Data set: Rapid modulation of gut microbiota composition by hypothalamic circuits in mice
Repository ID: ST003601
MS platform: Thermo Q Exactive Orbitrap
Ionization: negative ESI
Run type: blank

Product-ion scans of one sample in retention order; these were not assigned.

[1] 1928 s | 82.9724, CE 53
MAJOR: m/z 57.9477

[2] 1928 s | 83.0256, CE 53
MAJOR: m/z 83.0256
MINOR: m/z 80.4821, 76.3332, 73.0187, 65.7025, 65.4590, 60.7209, 58.2951, 51.4858

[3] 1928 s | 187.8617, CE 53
MAJOR: m/z 183.9532, 160.1199, 159.8804, 141.8690, 91.9896, 64.0189, 61.9883

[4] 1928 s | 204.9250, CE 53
MAJOR: m/z 61.9883
MINOR: m/z 156.2870, 144.5773, 91.9882, 89.4304, 78.3302, 75.3245, 64.2894

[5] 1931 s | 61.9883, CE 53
MAJOR: m/z 61.9883

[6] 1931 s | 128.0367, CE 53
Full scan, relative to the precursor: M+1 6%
MAJOR: m/z 128.0367, 91.9891, 76.2227, 65.8131, 60.1779, 50.4392

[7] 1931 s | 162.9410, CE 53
MAJOR: m/z 61.9883

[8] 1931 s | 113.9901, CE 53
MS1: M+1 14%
MAJOR: m/z 91.9895, 70.1848, 69.9992, 68.9959, 62.5261

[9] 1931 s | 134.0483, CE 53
MAJOR: m/z 134.0488, 91.9931, 91.9882, 80.9569, 68.0259, 61.0579

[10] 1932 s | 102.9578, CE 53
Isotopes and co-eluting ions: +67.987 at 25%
MAJOR: m/z 100.9484, 91.9918, 91.9862, 67.9700, 62.0010, 61.9883, 59.0140

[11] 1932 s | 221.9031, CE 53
MAJOR: m/z 218.2153, 118.9014, 114.9162, 91.9899, 89.9772

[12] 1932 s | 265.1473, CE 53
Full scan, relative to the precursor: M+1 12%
MAJOR: m/z 97.0278, 96.9614, 91.9909, 61.9884, 58.0685

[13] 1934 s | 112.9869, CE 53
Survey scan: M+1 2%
MAJOR: m/z 68.9958
MINOR: m/z 112.9871

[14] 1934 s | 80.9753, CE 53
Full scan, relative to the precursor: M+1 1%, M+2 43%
MAJOR: m/z 74.6476, 63.4844, 53.3856

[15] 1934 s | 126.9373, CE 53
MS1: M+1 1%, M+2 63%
MAJOR: m/z 91.9903, 89.0907, 82.9465
MINOR: m/z 76.0583, 58.9883

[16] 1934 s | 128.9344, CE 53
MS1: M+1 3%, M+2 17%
MAJOR: m/z 84.9436, 81.7586, 74.8550, 74.4832, 53.2175

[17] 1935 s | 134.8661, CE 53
MAJOR: m/z 134.8667, 92.0263, 65.0145
MINOR: m/z 109.1137, 99.9267, 92.0323

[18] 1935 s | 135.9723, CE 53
MAJOR: m/z 135.9721, 91.9898, 61.9883
MINOR: m/z 94.9825

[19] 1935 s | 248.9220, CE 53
MAJOR: m/z 201.8240, 113.8695, 99.9269, 91.9931, 84.0616, 61.9885

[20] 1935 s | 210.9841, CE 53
MAJOR: m/z 206.0859, 149.9132, 91.9925, 57.0255, 57.0204

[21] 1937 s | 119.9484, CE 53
MAJOR: m/z 61.9883

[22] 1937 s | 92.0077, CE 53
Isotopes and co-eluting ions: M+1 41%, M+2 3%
MAJOR: m/z 86.7219, 86.7170, 69.7522, 56.8069, 55.7132, 55.0913, 53.5122

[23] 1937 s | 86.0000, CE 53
MAJOR: m/z 86.0002
MINOR: m/z 78.8124, 75.4472, 73.5922, 71.0336, 56.5474, 53.2858

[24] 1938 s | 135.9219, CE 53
MAJOR: m/z 61.9883
MINOR: m/z 98.9686, 91.9913

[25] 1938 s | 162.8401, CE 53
MAJOR: m/z 61.9884
MINOR: m/z 162.8404

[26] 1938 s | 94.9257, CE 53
MAJOR: m/z 94.9263, 88.4244, 82.5357, 82.4497, 71.0397, 59.3783, 52.6024

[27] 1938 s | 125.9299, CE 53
MAJOR: m/z 125.9306, 91.9902, 76.4141, 76.2517, 60.3831, 58.3737

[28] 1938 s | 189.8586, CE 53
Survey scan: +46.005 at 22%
MAJOR: m/z 143.8673, 87.2968, 86.7072, 80.2472, 68.4995, 61.9884, 59.8603

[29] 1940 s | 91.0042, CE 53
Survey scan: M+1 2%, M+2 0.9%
MAJOR: m/z 86.9259, 86.7108, 58.7565

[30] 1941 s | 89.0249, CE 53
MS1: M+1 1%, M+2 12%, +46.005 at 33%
MAJOR: m/z 89.0252, 78.1875
MINOR: m/z 69.2884, 63.8583, 60.0136
